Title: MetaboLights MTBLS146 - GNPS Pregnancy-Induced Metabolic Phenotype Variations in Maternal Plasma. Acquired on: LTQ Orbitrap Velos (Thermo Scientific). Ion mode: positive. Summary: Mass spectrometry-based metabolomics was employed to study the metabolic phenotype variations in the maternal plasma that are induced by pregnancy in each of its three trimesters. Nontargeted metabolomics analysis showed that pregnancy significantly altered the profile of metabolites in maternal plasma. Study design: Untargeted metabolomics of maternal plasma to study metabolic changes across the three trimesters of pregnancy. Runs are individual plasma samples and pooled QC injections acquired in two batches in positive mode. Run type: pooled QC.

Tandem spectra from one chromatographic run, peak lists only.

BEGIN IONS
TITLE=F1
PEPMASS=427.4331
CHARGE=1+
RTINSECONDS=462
340.136 999
396.187 796
413.398 335
414.397 31
END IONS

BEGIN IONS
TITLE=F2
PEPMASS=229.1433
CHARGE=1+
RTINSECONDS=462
88.121 38
111.071 72
129.078 354
141.119 51
147.051 423
183.069 27
185.042 22
193.115 121
197.114 38
201.062 24
211.123 999
END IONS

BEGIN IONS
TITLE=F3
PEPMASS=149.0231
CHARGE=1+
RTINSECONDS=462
93.068 47
107.123 115
117.013 142
118.995 53
121.048 999
131.067 266
END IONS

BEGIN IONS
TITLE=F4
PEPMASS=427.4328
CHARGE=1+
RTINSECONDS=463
339.354 691
339.997 831
357.443 176
394.478 174
395.449 999
396.072 555
END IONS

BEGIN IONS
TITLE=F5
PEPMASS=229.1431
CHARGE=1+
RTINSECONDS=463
83.112 34
111.107 61
129.086 340
141.098 47
147.075 413
185.038 22
193.122 119
197.102 41
201.105 20
211.153 999
END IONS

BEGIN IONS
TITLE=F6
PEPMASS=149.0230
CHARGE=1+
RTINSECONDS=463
105.111 23
107.080 113
117.016 164
119.014 68
121.037 999
131.052 243
END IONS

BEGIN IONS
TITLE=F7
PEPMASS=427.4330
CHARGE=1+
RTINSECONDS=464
339.713 999
395.398 835
396.117 304
413.458 110
END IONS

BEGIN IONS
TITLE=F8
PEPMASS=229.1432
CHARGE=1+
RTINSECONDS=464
88.125 41
101.120 32
111.080 51
129.091 338
141.104 51
147.064 427
187.102 20
193.110 128
197.013 40
201.133 22
211.121 999
END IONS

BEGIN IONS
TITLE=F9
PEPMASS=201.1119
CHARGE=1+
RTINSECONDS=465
88.091 63
101.122 38
111.068 274
129.052 904
147.076 60
153.108 22
155.023 50
157.002 79
159.107 25
165.089 24
169.006 129
173.052 31
183.088 999
END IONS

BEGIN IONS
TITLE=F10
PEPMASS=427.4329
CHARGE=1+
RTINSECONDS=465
340.202 767
394.685 352
396.165 999
412.887 35
413.500 238
END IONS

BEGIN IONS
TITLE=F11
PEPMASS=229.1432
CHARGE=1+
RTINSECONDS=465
83.096 39
129.090 330
141.101 35
147.062 388
183.055 25
185.113 26
193.155 128
197.082 27
211.120 999
END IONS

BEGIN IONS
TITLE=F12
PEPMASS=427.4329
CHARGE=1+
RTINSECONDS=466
340.188 999
396.184 938
413.427 361
414.166 27
END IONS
